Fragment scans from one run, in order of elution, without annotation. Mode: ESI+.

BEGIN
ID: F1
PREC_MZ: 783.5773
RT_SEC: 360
       mz INTENSITY
 393.2911       100
 413.2602        83
 394.2948        27
 414.2642        20
 301.1315         8
 391.3130         6
 395.2993         5
END

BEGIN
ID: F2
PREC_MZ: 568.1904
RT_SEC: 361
       mz INTENSITY
 237.0639       100
 299.0504        88
 355.0608        61
 223.0472        36
 284.9977        32
 281.0385        25
 238.0643        24
 225.0271        24
 300.0505        24
 356.0618        23
 167.0337        14
 149.0220        13
 359.0198        13
 301.0486        13
END

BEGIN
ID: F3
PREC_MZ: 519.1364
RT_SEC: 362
       mz INTENSITY
 299.0509       100
 167.0343        33
 281.0389        33
 149.0219        33
 300.0508        25
 344.9672        23
 301.0492        16
 147.0425        13
 225.0279        12
 359.0195        11
 282.0388         9
 239.0804         8
 326.9562         8
 283.0219         8
END

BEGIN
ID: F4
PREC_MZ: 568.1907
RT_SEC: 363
       mz INTENSITY
 237.0642       100
 299.0507        89
 355.0619        71
 223.0472        37
 284.9977        36
 281.0386        29
 225.0270        28
 238.0654        26
 356.0620        25
 300.0510        25
 357.0595        14
 149.0218        14
 359.0191        14
 167.0346        14
END

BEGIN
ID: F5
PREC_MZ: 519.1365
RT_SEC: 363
       mz INTENSITY
 299.0506       100
 167.0342        35
 281.0389        33
 149.0213        31
 344.9675        24
 300.0509        24
 301.0491        17
 225.0268        12
 147.0423        11
 239.0796        10
 359.0206        10
 326.9569        10
 283.0204         9
 282.0391         9
END

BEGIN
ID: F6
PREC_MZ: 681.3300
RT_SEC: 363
       mz INTENSITY
 594.3198       100
 681.3291        60
 595.3220        40
 649.3009        17
 479.2404        15
 621.3050        13
 593.3124        13
 596.3245        11
 552.2733         8
 579.2899         8
 622.3098         7
 650.3051         7
 589.2795         6
 480.2446         6
END

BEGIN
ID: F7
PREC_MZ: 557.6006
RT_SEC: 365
       mz INTENSITY
 109.0732       100
  95.0559        71
 123.0903        69
 557.5996        61
 137.1084        44
 111.0887        40
  97.0715        27
  81.0382        25
 361.3734        24
 151.1259        22
  83.0538        20
 165.1417        19
 305.3083        18
 125.1063        17
END

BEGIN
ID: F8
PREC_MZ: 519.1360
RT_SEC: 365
       mz INTENSITY
 299.0500       100
 516.4734        39
 167.0346        38
 300.0504        33
 281.0387        33
 517.4095        28
 344.9668        27
 149.0220        27
 301.0474        19
 517.4799        18
 147.0424        13
 239.0768        12
 283.0257        11
 168.0344        10
END

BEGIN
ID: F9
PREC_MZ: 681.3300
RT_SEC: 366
       mz INTENSITY
 594.3185       100
 681.3275        57
 595.3245        40
 649.3045        18
 479.2397        16
 593.3113        11
 621.3076        10
 579.2977         9
 589.2803         9
 622.3100         9
 552.2704         9
 679.3563         9
 480.2466         8
 679.4533         7
END

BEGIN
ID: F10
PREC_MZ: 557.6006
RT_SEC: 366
       mz INTENSITY
 109.0733       100
  95.0558        78
 557.6001        52
 123.0908        52
 137.1082        44
 111.0892        33
 151.1251        30
  81.0378        27
 165.1424        25
  97.0717        23
 179.1587        19
  83.0541        17
 125.1077        15
 361.3732        12
END

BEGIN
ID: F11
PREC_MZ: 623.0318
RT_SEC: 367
       mz INTENSITY
 623.0319       100
 540.0044        73
 477.9854        28
 558.0151        25
 393.9645        16
 455.9825        16
 475.9899        15
 415.9663         9
 541.0058         9
 413.9711         9
 331.9448         8
 620.3312         7
 351.9529         6
 289.9321         4
END

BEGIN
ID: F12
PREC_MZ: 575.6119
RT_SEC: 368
       mz INTENSITY
  95.0558       100
 109.0738        88
 573.4280        68
 177.0685        59
 123.0909        56
  97.0713        52
 111.0895        47
 557.6010        45
 137.1086        43
  83.0538        42
 125.1064        36
  81.0385        33
 165.1431        31
 558.6036        23
END

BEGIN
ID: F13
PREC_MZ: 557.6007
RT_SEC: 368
       mz INTENSITY
 109.0735       100
  95.0557        85
 557.5984        65
 123.0905        48
  97.0721        45
 137.1081        42
 111.0893        34
 151.1255        30
 165.1423        28
  83.0535        27
 125.1067        25
 361.3755        23
  81.0378        22
 305.3094        21
END

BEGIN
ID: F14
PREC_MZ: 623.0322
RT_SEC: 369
       mz INTENSITY
 623.0318       100
 540.0042        78
 477.9855        30
 558.0148        23
 393.9637        18
 475.9891        17
 455.9824        15
 413.9711        10
 415.9667        10
 541.0069        10
 331.9438         9
 457.9781         6
 351.9512         6
 289.9299         5
END

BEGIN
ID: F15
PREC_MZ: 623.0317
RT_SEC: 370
       mz INTENSITY
 623.0309       100
 540.0038        77
 477.9853        29
 558.0152        25
 393.9644        17
 475.9904        16
 455.9833        13
 415.9667        10
 413.9714         9
 331.9441         9
 541.0063         8
 351.9521         6
 289.9318         5
 457.9810         5
END

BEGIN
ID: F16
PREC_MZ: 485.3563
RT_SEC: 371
       mz INTENSITY
 485.3554       100
 423.3194        23
 483.3401         6
 424.3197         5
 483.3828         4
 109.0751         3
 310.3362         2
 201.0369         2
  95.0557         2
 151.1261         2
 208.0404         2
 161.1117         2
 121.0711         2
 377.1832         2
END

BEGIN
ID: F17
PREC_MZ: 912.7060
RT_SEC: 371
       mz INTENSITY
 912.7054       100
 262.1283         6
 616.3944         5
 489.2931         4
 376.2030         3
 419.2493         2
 617.3923         2
 785.6049         2
 673.5227         2
 104.0786         1
 210.1312         1
 263.1328         1
 377.2350         1
 490.2924         1
END

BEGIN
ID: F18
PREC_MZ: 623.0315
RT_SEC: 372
       mz INTENSITY
 623.0314       100
 540.0043        83
 477.9853        34
 558.0146        26
 475.9893        20
 393.9639        20
 455.9835        16
 413.9714        13
 415.9659        12
 541.0066        10
 331.9447        10
 351.9519         7
 289.9316         6
 457.9791         5
END

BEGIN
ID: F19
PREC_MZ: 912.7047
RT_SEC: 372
       mz INTENSITY
 912.7064       100
 262.1276         7
 616.3934         6
 489.2887         4
 672.5195         3
 617.3912         2
 210.1303         2
 785.6057         2
 419.2454         2
 376.2032         2
 490.2924         2
 352.1618         2
 786.6093         2
 224.1477         2
END

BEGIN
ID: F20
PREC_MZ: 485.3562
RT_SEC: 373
       mz INTENSITY
 485.3570       100
 423.3178        23
 483.3398        12
 424.3224        11
 123.0905         5
 109.0718         5
 149.1098         5
 116.0250         5
 135.0908         4
 107.0581         4
  95.0567         3
 135.0593         3
 133.0783         3
 123.0143         3
END

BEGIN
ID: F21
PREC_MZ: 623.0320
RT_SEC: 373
       mz INTENSITY
 623.0313       100
 540.0038        89
 477.9851        34
 558.0153        28
 393.9641        20
 475.9896        20
 455.9826        17
 413.9716        13
 415.9667        12
 331.9446        11
 541.0068        10
 351.9522        10
 289.9311         7
 457.9787         5
END

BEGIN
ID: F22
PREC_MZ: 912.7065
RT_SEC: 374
       mz INTENSITY
 912.7046       100
 262.1259         6
 489.2923         4
 616.3948         4
 419.2511         3
 376.2005         2
 672.5201         2
 657.3055         2
 617.3936         2
 210.1318         2
 785.6046         2
 490.2884         1
 479.2672         1
 558.4609         1
END

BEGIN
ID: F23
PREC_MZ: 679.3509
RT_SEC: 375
       mz INTENSITY
 573.2854       100
 661.3398        62
 574.2883        45
 679.3505        43
 662.3431        29
 593.3107        29
 575.2982        19
 531.2365        16
 594.3156        15
 601.2802        13
 551.2629        12
 532.2422         8
 619.2936         7
 663.3445         7
END

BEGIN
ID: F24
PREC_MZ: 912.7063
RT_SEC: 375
       mz INTENSITY
 912.7042       100
 262.1292         8
 616.3925         5
 489.2881         3
 376.2014         3
 419.2469         3
 210.1317         2
 672.5231         2
 618.3834         2
 785.6066         2
 490.2986         2
 474.2876         1
 479.2690         1
 292.1379         1
END

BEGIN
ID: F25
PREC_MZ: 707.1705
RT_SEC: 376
       mz INTENSITY
 707.1697       100
 357.0593        12
 355.0609        11
 356.0623         8
 223.0463         8
 361.0177         8
 299.0524         6
 300.0541         5
 373.0903         5
 358.0605         4
 301.0480         4
 225.0449         4
 359.0204         4
 360.0178         4
END

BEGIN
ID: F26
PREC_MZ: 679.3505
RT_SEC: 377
       mz INTENSITY
 573.2857       100
 661.3380        59
 679.3499        42
 574.2877        42
 593.3125        38
 662.3417        32
 531.2382        20
 575.2950        19
 594.3147        15
 551.2653        13
 601.2839        10
 473.2308         8
 533.2493         8
 563.3016         7
END

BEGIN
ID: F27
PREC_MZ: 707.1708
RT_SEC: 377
       mz INTENSITY
 707.1705       100
 357.0612        15
 355.0612        13
 356.0625         8
 223.0472         7
 299.0517         6
 359.0179         6
 361.0186         5
 301.0492         5
 358.0598         5
 300.0511         4
 284.9981         4
 285.9984         4
 224.0498         4
END

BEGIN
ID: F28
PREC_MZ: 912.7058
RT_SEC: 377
       mz INTENSITY
 912.7060       100
 262.1280         8
 616.3938         5
 489.2900         4
 419.2453         3
 376.2022         3
 672.5194         2
 617.3948         2
 352.1630         2
 785.6035         2
 558.4481         1
 490.2994         1
 618.3743         1
 657.3030         1
END

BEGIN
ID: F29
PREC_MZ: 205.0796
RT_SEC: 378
       mz INTENSITY
 177.0819       100
 205.0797        71
 121.0494        13
 188.0742        12
 149.0479        12
 177.0463        12
 190.0549        11
 178.0856        10
 138.0300         8
 149.0842         7
 110.0319         5
END

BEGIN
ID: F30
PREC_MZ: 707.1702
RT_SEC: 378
       mz INTENSITY
 707.1704       100
 357.0582        14
 355.0598        11
 356.0627         9
 223.0482         8
 299.0507         6
 361.0191         6
 301.0485         6
 359.0190         6
 284.9964         6
 300.0520         5
 358.0614         4
 431.0816         4
 360.0205         4
END

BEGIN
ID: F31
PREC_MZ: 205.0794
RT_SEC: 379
       mz INTENSITY
 177.0822       100
 205.0791        63
 121.0504        22
 149.0482        18
 190.0539        10
 149.0841        10
 177.0454         8
 178.0855         7
 188.0743         5
 138.0312         5
 110.0327         4
 187.0684         4
END

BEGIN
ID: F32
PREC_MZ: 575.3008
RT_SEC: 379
       mz INTENSITY
 535.2682       100
 536.2721        30
 575.3004        15
 533.2533        14
 507.2732        10
 534.2572         9
 549.3204         5
END

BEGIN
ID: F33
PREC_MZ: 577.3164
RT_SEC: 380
       mz INTENSITY
 577.3160       100
 535.2682        62
 536.2717        24
 507.2723         6
 537.2744         4
 534.2586         4
 533.2529         3
 447.2128         3
 575.3002         3
END

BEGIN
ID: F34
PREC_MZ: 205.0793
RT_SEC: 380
       mz INTENSITY
 177.0819       100
 205.0792        69
 149.0486        15
 121.0493        14
 149.0854         9
 190.0539         9
 110.0325         7
 177.0460         6
 178.0850         6
 188.0746         5
 159.0703         4
 176.0394         4
 138.0315         4
END

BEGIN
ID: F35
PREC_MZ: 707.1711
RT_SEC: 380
       mz INTENSITY
 707.1710       100
 355.0615        14
 357.0585        12
 356.0640        10
 223.0477         8
 300.0515         8
 299.0496         7
 361.0205         7
 301.0505         5
 359.0190         5
 225.0435         5
 284.9953         4
 704.6358         4
 224.0503         4
END

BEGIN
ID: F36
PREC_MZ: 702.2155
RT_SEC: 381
       mz INTENSITY
 355.0616       100
 359.0199        66
 299.0500        50
 223.0475        43
 356.0618        40
 371.0934        34
 284.9986        33
 429.0821        31
 357.0597        26
 300.0537        22
 225.0279        20
 281.0366        18
 360.0219        17
 224.0461        15
END

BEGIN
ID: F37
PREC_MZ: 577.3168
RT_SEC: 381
       mz INTENSITY
 577.3167       100
 535.2689        91
 536.2717        35
 507.2730        11
 537.2751         7
 435.2491         4
 508.2763         4
 447.2137         4
 534.2609         4
END

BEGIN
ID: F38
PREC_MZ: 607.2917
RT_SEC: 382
       mz INTENSITY
 503.2420       100
 607.2916        60
 565.2439        41
 504.2448        35
 521.2527        19
 566.2463        15
 563.3026        10
 505.2486         7
 522.2563         7
 564.3030         5
END

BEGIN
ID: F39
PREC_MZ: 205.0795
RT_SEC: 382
       mz INTENSITY
 177.0822       100
 205.0794        75
 121.0495        18
 190.0543        15
 149.0481        14
 178.0855        11
 188.0742        10
 177.0461        10
 110.0325         8
 149.0847         7
 138.0307         6
 187.0676         5
 132.0558         4
 122.0708         4
END

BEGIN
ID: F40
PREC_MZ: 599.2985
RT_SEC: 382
       mz INTENSITY
 599.2985       100
 557.2514        43
 558.2551        16
 513.2616         4
 559.2532         3
END

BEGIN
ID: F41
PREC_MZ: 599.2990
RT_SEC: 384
       mz INTENSITY
 599.2989       100
 557.2505        42
 558.2535        15
 513.2621         3
 559.2581         3
 539.2422         2
END

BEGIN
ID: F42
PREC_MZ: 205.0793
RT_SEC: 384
       mz INTENSITY
 177.0825       100
 205.0791        80
 121.0493        17
 149.0471        15
 190.0552        14
 203.0481        11
 110.0319         9
 178.0858         9
 149.0848         8
 188.0850         8
 160.0569         7
 188.0233         5
 165.0972         5
 132.0578         4
END

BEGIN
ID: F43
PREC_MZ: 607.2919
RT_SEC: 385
       mz INTENSITY
 503.2416       100
 607.2916        58
 565.2435        40
 504.2443        40
 521.2540        17
 566.2471        14
 563.3007        10
 522.2551         7
 505.2471         7
 575.3006         6
 564.3045         4
END

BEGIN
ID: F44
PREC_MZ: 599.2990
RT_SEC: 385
       mz INTENSITY
 599.2985       100
 557.2505        44
 558.2538        18
 539.2419         4
 559.2578         3
END

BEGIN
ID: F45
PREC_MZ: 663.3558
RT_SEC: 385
       mz INTENSITY
 663.3550       100
 577.3162        59
 535.2693        27
 578.3190        24
 621.3050        11
 575.3013        11
 536.2726        10
 576.3051         5
 579.3240         5
 622.3105         5
 533.2540         3
 534.2567         3
END

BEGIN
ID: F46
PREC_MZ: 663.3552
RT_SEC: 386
       mz INTENSITY
 663.3553       100
 577.3174        56
 535.2687        26
 578.3201        25
 621.3061        11
 575.3014        10
 536.2711         9
 576.3043         5
 622.3107         4
 579.3237         4
 534.2579         3
 533.2518         2
END

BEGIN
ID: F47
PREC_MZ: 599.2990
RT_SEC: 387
       mz INTENSITY
 599.2991       100
 557.2519        46
 558.2534        16
 513.2586         3
 559.2606         3
 539.2449         3
END

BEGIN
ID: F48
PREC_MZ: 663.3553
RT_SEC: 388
       mz INTENSITY
 663.3550       100
 577.3165        58
 535.2684        26
 578.3196        23
 621.3069        11
 575.3016        11
 536.2720        10
 576.3054         5
 579.3243         5
 622.3090         5
END

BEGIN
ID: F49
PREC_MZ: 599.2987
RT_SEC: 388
       mz INTENSITY
 599.2985       100
 557.2513        42
 558.2532        16
 539.2388         3
 559.2578         3
 513.2528         2
END

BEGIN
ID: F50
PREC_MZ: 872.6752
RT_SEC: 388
       mz INTENSITY
 872.6724       100
 248.1148         6
 602.3795         4
 489.2890         4
 599.2949         4
 224.1492         4
 362.1883         3
 577.3188         3
 210.1304         3
 632.4923         2
 603.3848         2
 491.3675         2
 600.3000         1
 618.4700         1
END

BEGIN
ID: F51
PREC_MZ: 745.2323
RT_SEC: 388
       mz INTENSITY
 577.3163       100
 578.3188        41
 535.2688        11
 579.3229         8
END

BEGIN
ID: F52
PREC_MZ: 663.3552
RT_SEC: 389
       mz INTENSITY
 663.3550       100
 577.3165        63
 535.2685        32
 578.3201        26
 621.3078        12
 575.3014        12
 536.2719        11
 622.3101         6
 576.3037         5
 579.3228         5
 534.2582         3
 533.2535         3
END

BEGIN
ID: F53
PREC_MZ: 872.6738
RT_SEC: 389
       mz INTENSITY
 872.6733       100
 602.3770         7
 248.1129         5
 599.2968         4
 489.2921         4
 362.1846         3
 224.1477         3
 577.3168         2
 603.3785         2
 731.5635         1
 491.3687         1
 618.4718         1
 632.4807         1
 600.2966         1
END

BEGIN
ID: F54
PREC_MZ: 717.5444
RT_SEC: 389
       mz INTENSITY
 717.5472       100
 381.2695        77
 313.2031        73
 685.5212        44
 245.1360        38
 599.2949        38
 617.4504        38
 699.5322        36
 715.5316        30
 229.1039        25
 600.3007        24
 700.5421        23
 397.2682        20
 314.2065        18
END

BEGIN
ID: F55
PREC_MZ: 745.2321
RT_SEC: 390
       mz INTENSITY
 577.3171       100
 578.3192        40
 535.2689        11
 579.3232         8
 536.2670         4
END

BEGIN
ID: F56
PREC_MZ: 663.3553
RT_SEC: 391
       mz INTENSITY
 663.3547       100
 577.3167        65
 535.2681        33
 578.3198        28
 575.3004        13
 621.3071        12
 536.2712        12
 576.3045         6
 622.3113         5
 579.3228         5
 533.2525         4
 534.2592         3
END

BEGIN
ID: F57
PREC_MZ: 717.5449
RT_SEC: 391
       mz INTENSITY
 313.2022       100
 717.5457        94
 381.2737        79
 245.1366        60
 699.5332        43
 685.5143        36
 617.4512        35
 261.1334        34
 715.5262        33
 229.1047        33
 329.1962        29
 686.5268        23
 382.2736        22
 681.5178        18
END

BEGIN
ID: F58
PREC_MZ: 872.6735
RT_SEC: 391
       mz INTENSITY
 872.6735       100
 248.1115         6
 602.3805         6
 224.1487         6
 489.2932         3
 618.4719         3
 759.5974         3
 362.1878         2
 632.4867         2
 603.3866         2
 210.1321         1
 731.5642         1
 491.3680         1
 869.6025         1
END

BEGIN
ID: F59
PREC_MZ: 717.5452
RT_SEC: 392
       mz INTENSITY
 245.1357       100
 313.2030        88
 717.5472        74
 549.3906        28
 699.5363        27
 715.5210        25
 381.2675        25
 395.2844        23
 449.3366        22
 617.4529        20
 261.1704        19
 700.5377        16
 343.2172        15
 327.2229        15
END

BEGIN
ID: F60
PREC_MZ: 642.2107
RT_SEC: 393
       mz INTENSITY
 355.0609       100
 237.0641        68
 299.0498        40
 356.0616        35
 284.9972        32
 359.0193        25
 223.0476        24
 371.0930        22
 357.0584        21
 238.0646        19
 300.0509        14
 283.2501        12
 281.0399        12
 225.0271        12
END

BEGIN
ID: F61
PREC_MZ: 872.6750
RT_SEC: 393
       mz INTENSITY
 872.6733       100
 248.1123         6
 602.3785         5
 603.3798         4
 489.2846         3
 362.1859         3
 701.5524         2
 632.4856         2
 224.1508         2
 491.3717         2
 210.1309         1
 618.4677         1
 759.5800         1
 490.2973         1
END

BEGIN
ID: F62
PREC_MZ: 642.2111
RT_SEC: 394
       mz INTENSITY
 355.0614       100
 237.0637        82
 299.0510        46
 356.0624        32
 284.9977        27
 359.0205        23
 223.0468        22
 371.0942        20
 238.0640        17
 357.0596        16
 281.0382        14
 225.0274        13
 300.0517        12
 266.9858        11
END

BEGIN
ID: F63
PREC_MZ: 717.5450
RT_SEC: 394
       mz INTENSITY
 245.1371       100
 313.2056        40
 717.5439        37
 699.5363        35
 517.3982        28
 449.3337        21
 246.1411        19
 549.3851        16
 715.5404        16
 700.5275        13
 685.5265        13
 617.4474        13
 259.1524        12
 715.4940        12
END

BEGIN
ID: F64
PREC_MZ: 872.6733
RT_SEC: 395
       mz INTENSITY
 872.6735       100
 602.3785         7
 224.1484         5
 248.1120         5
 362.1842         3
 489.2860         3
 632.4838         2
 618.4772         2
 701.5536         2
 647.1705         1
 603.3799         1
 210.1279         1
 870.6463         1
 731.5537         1
END

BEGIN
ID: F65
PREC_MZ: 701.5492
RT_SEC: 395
       mz INTENSITY
 701.5475       100
 683.5406        39
 699.5258        36
 313.2043        34
 684.5395        18
 399.3037        16
 355.0620        14
 381.2679        13
 533.3984        12
 245.1371        11
 601.4614        11
 382.2731        11
 669.5240        10
 400.3048        10
END

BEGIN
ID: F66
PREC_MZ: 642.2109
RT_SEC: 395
       mz INTENSITY
 355.0614       100
 237.0640        80
 299.0510        50
 284.9970        36
 356.0620        33
 359.0206        26
 223.0475        24
 357.0590        20
 238.0647        20
 371.0929        16
 225.0276        13
 300.0507        13
 281.0383        12
 266.9859        11
END

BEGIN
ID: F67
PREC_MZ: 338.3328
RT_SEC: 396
       mz INTENSITY
 167.9723       100
 338.3322        21
 135.0923        18
  97.0716        16
  95.0555        15
  83.0536        14
 149.1107        13
 121.0751        11
 128.0826        10
 109.0731        10
 100.0478        10
 169.9683        10
 321.3070         9
 111.0893         8
END

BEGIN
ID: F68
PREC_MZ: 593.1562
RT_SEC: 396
       mz INTENSITY
 355.0617       100
 284.9972        73
 299.0500        62
 239.0806        45
 591.3315        44
 356.0609        32
 266.9870        27
 210.1315        26
 357.0592        22
 167.0331        22
 221.0678        21
 149.0222        18
 549.2834        18
 285.9975        17
END

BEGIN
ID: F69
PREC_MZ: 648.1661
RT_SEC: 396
       mz INTENSITY
 648.1653       100
 358.0591        27
 357.0595        25
 356.0630        14
 239.0631        12
 237.0651        12
 301.0496        11
 286.9979        10
 238.0656        10
 302.0495         8
 355.0609         8
 299.0531         7
 361.0187         7
 300.0531         7
END

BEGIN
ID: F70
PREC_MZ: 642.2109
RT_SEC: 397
       mz INTENSITY
 355.0617       100
 237.0644        76
 299.0506        48
 284.9981        36
 356.0624        36
 359.0203        23
 223.0475        23
 357.0601        17
 238.0648        16
 371.0931        16
 225.0275        15
 300.0514        13
 281.0391        12
 266.9866        10
END

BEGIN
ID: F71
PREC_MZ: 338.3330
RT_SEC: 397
       mz INTENSITY
 167.9727       100
 168.9751        11
 169.9696         9
  97.0712         9
  83.0540         9
 338.3296         9
 121.0745         7
 114.0641         7
 135.0921         6
 336.1704         6
 125.0701         5
  95.0563         5
  69.0366         5
 107.0570         5
END

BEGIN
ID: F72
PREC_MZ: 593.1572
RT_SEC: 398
       mz INTENSITY
 355.0610       100
 284.9972        75
 299.0512        59
 239.0804        50
 210.1324        28
 266.9859        25
 356.0625        24
 285.9981        23
 167.0347        22
 357.0580        22
 221.0678        21
 300.0504        17
 591.3373        17
 418.9883        16
END

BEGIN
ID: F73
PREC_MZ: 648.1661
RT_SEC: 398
       mz INTENSITY
 648.1667       100
 357.0594        32
 358.0600        22
 239.0610        21
 356.0618        20
 301.0495        18
 237.0641        14
 238.0650        14
 299.0536        12
 355.0645        12
 300.0514        12
 286.9946        12
 359.0536        11
 371.1745        10
END

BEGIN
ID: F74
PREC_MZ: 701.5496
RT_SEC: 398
       mz INTENSITY
 701.5488       100
 699.5261        58
 683.5425        36
 245.1375        25
 684.5391        25
 313.2046        22
 399.3021        21
 601.4595        14
 699.4150        14
 223.0484        13
 284.9942        13
 381.2698        13
 355.0709        12
 533.4056        12
END

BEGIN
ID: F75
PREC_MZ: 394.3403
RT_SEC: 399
       mz INTENSITY
 394.3400       100
 134.0716        14
 323.2496         3
 322.2435         3
 135.0750         1
 324.2521         1
 268.1693         1
END

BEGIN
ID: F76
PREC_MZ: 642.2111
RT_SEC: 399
       mz INTENSITY
 355.0611       100
 237.0635        84
 299.0500        54
 284.9986        37
 359.0208        33
 356.0628        32
 283.2507        28
 225.0267        22
 223.0460        21
 238.0665        20
 371.0939        20
 357.0584        19
 285.9992        16
  73.0137        14
END

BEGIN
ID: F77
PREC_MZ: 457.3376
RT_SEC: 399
       mz INTENSITY
 120.9394       100
 345.2094        74
 233.0764        70
 457.3369        40
 123.0181        15
 346.2124        13
 251.0852        12
 455.3745         9
 363.2119         9
 455.4327         8
 234.0790         7
 147.0921         6
 137.0328         6
 209.0659         6
END

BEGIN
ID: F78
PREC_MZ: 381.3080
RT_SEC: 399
       mz INTENSITY
 381.3084       100
 214.1182        17
 157.0785        16
 183.0971        13
 173.0761        13
 241.1461        12
 197.1147        11
 185.1127        10
 227.1296         9
 268.1694         9
 171.0973         9
 155.0615         8
 213.1048         8
 145.0767         8
END

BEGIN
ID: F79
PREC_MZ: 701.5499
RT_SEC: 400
       mz INTENSITY
 701.5474       100
 683.5394        47
 699.5285        38
 245.1354        25
 399.2986        23
 449.3343        20
 313.1994        19
 684.5421        14
 359.0185        13
 355.0591        13
 533.3903        12
 585.4666        10
 395.2889        10
 699.4161         8
END

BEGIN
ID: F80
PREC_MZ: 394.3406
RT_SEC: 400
       mz INTENSITY
 394.3403       100
 134.0719        16
 322.2429         4
 323.2495         4
 135.0749         1
 324.2532         1
END

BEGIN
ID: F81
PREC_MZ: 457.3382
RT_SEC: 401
       mz INTENSITY
 233.0763       100
 120.9394        80
 345.2080        47
 457.3356        30
 346.2080        13
 455.3670         8
 251.0870         7
 234.0776         7
 363.2204         6
 455.3099         6
 135.0917         5
 455.2240         5
 119.0583         5
END

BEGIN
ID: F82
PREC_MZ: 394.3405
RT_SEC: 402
       mz INTENSITY
 394.3405       100
 134.0718        14
 323.2501         3
 322.2434         3
 135.0753         1
 324.2530         1
END

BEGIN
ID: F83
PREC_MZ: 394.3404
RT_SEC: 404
       mz INTENSITY
 394.3404       100
 134.0719        15
 323.2504         4
 322.2433         4
 135.0753         2
 324.2542         1
END

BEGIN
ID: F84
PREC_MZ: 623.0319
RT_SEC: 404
       mz INTENSITY
 623.0321       100
 540.0043        83
 477.9854        29
 558.0154        25
 393.9644        17
 475.9901        17
 455.9821        15
 413.9716        11
 415.9676        10
 541.0072         9
 331.9451         9
 351.9514         7
 457.9794         5
 289.9326         4
END

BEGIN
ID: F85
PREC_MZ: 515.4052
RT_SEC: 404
       mz INTENSITY
 193.1012       100
 237.0941        14
 194.1044        10
 515.4012         4
END

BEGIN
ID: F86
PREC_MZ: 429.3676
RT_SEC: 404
       mz INTENSITY
 165.0695       100
 177.0718        18
 429.3687        15
 163.0901        15
 191.0872        15
 149.0733        14
 205.1042        13
 219.1210         9
 166.0733         9
 201.1095         5
 233.1350         5
 192.0901         4
 175.0908         4
END

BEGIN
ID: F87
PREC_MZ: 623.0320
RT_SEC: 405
       mz INTENSITY
 623.0319       100
 540.0038        78
 477.9857        29
 558.0151        23
 393.9641        14
 475.9902        14
 455.9839        13
 415.9666         9
 413.9710         9
 541.0070         9
 331.9442         8
 351.9515         6
 289.9310         5
 457.9783         4
END

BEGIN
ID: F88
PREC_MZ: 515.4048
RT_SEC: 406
       mz INTENSITY
 193.1007       100
 237.0938        16
 194.1047        13
END

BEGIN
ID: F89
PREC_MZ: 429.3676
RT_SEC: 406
       mz INTENSITY
 165.0698       100
 163.0900        16
 205.1044        16
 191.0874        15
 429.3676        15
 177.0709        14
 166.0728        13
 149.0733        12
 219.1224         9
 175.0915         7
 135.0559         6
 137.0722         5
 201.1090         5
END

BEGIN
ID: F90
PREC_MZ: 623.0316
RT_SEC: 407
       mz INTENSITY
 623.0320       100
 540.0042        86
 477.9850        34
 558.0151        28
 393.9641        20
 475.9900        18
 455.9832        18
 415.9685        11
 413.9707        11
 541.0074        11
 331.9441        10
 351.9516         8
 289.9310         6
 457.9789         5
END

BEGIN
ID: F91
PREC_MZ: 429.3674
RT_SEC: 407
       mz INTENSITY
 165.0696       100
 177.0713        18
 163.0903        17
 191.0876        17
 205.1046        17
 429.3666        13
 166.0730        12
 149.0730        10
 219.1208         9
 137.0722         6
 175.0924         6
 201.1090         4
 233.1360         4
END

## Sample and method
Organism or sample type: Moorena sp.
Instrument: impact HD
Extract: dichloromethane-methanol (2:1)
Latitude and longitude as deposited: 14.28 S, 170.64 W
Material: cyanobacterial biomass
Setting: American Samoa
Dataset: Moorena bouillonii extracts
Keywords: Cyanobacterium, Moorena bouillonii
Repository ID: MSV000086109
